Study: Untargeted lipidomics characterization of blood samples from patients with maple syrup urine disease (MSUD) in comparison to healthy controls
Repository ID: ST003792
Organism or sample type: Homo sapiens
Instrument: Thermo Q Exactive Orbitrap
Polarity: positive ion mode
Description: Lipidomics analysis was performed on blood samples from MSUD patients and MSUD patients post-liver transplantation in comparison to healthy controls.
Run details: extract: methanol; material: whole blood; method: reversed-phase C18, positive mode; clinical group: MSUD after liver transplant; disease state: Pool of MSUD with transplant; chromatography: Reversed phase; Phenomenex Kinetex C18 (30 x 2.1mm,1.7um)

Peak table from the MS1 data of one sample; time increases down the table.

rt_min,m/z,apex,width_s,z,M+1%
1.85,840.5001,6.9e4,9,-,-
1.85,702.4694,5.5e4,5,-,-
1.85,241.0860,4.8e4,116,-,-
1.85,354.3361,4.1e4,6,-,-
1.85,311.2942,3.9e4,43,-,-
1.85,686.2026,2.8e4,19,-,-
1.85,698.2546,2.7e4,86,-,-
1.88,385.3785,2.3e5,8,1,23
1.88,884.5281,2.2e5,14,1,49
1.88,550.3501,1.7e5,4,-,-
1.88,612.5196,1.1e5,9,1,51
1.88,732.4791,7.5e4,5,-,-
1.88,764.5058,6.3e4,18,1,54
1.88,577.4823,5.6e4,6,-,-
1.88,444.4045,4.8e4,10,-,-
1.88,826.4847,4.4e4,19,-,-
1.88,872.5266,4.3e4,16,-,-
1.88,183.1016,4.0e4,129,-,-
1.88,758.2210,4.0e4,117,-,-
1.88,316.3208,3.9e4,9,-,-
1.90,762.5269,3.1e5,8,1,45
1.90,874.5063,3.1e5,12,1,48
1.90,608.3918,2.7e5,5,-,-
1.90,554.4612,5.2e4,5,-,-
1.90,364.3417,4.7e4,12,-,-
1.92,687.4591,2.6e5,6,1,52
1.92,705.4687,1.5e5,6,1,41
1.92,554.1758,1.2e5,6,-,-
1.92,279.2317,7.8e4,27,-,-
1.92,946.7026,6.7e4,9,-,-
1.92,377.2112,5.7e4,10,-,-
1.92,990.7298,4.8e4,5,-,-
1.92,917.5370,3.8e4,5,-,-
1.94,804.5375,3.1e5,18,1,44
1.94,172.1154,2.3e5,13,-,-
1.94,831.5194,2.0e5,19,-,-
1.94,722.4960,1.8e5,6,1,40
1.94,902.6762,1.1e5,6,1,48
1.94,349.2372,1.0e5,12,-,-
1.94,580.3968,6.9e4,6,-,-
1.94,578.3819,6.2e4,10,-,-
1.94,232.1731,5.5e4,14,-,-
1.94,744.5819,5.0e4,5,-,-
1.94,371.1012,4.9e4,6,-,-
1.94,575.4668,4.0e4,9,-,-
1.94,482.3693,3.9e4,6,-,-
1.94,727.4508,3.0e4,5,-,-
1.96,717.5537,3.2e5,6,1,43
1.96,886.5434,3.1e5,14,1,52
1.96,369.3839,2.9e5,6,1,22
1.96,812.5062,2.2e5,22,1,52
1.96,859.6521,1.8e5,14,1,45
1.96,190.1259,1.7e5,19,-,-
1.96,858.6485,1.6e5,8,-,-
1.96,435.2643,1.5e5,10,-,-
1.96,888.6053,1.4e5,10,1,42
1.96,890.6208,1.3e5,9,1,54
1.96,692.4858,1.2e5,5,-,-
1.96,690.4701,8.8e4,5,-,-
1.96,952.5749,8.5e4,13,-,-
1.96,606.4128,8.2e4,9,-,-
1.96,478.3317,6.5e4,13,-,-
1.96,900.5940,6.2e4,15,-,-
1.96,700.5567,5.8e4,5,-,-
1.98,614.5353,3.3e5,8,1,41
1.98,655.5619,3.2e5,6,1,33
1.98,619.4909,3.2e5,6,1,39
1.98,770.5984,2.6e5,8,1,41
1.98,814.6210,2.0e5,8,-,-
1.98,317.2686,1.7e5,8,-,-
1.98,341.3050,1.5e5,9,-,-
1.98,882.5106,1.5e5,13,1,63
1.98,281.2475,1.3e5,8,-,-
1.98,597.5085,1.2e5,10,1,34
1.98,635.4652,1.2e5,6,1,48
1.98,299.2580,1.1e5,9,-,-
1.98,803.4887,6.9e4,16,-,-
1.98,283.2629,5.9e4,102,-,-
1.98,656.5308,5.8e4,5,-,-
1.98,857.5350,5.2e4,14,-,-
1.98,422.3839,4.9e4,5,-,-
1.98,207.1591,4.2e4,137,-,-
1.98,714.4720,3.7e4,6,-,-
1.98,246.1700,3.7e4,93,-,-
1.98,156.1495,3.6e4,47,-,-
1.98,841.5048,3.6e4,17,-,-
1.98,150.1279,3.3e4,102,-,-
1.98,172.1332,3.2e4,79,-,-
1.98,125.1075,3.0e4,6,-,-
2.01,217.1046,2.1e5,93,-,-
2.01,777.5460,1.6e5,12,1,23
2.01,417.3362,1.6e5,6,-,-
2.01,399.3256,1.5e5,10,-,-
2.01,858.5479,9.7e4,28,1,53
2.01,263.2368,5.6e4,15,-,-
2.01,792.5333,5.1e4,14,-,-
2.01,874.5426,4.4e4,13,-,-
2.03,726.5721,2.9e5,8,1,44
2.03,842.5160,2.5e5,17,1,52
2.03,568.4773,7.0e4,5,-,-
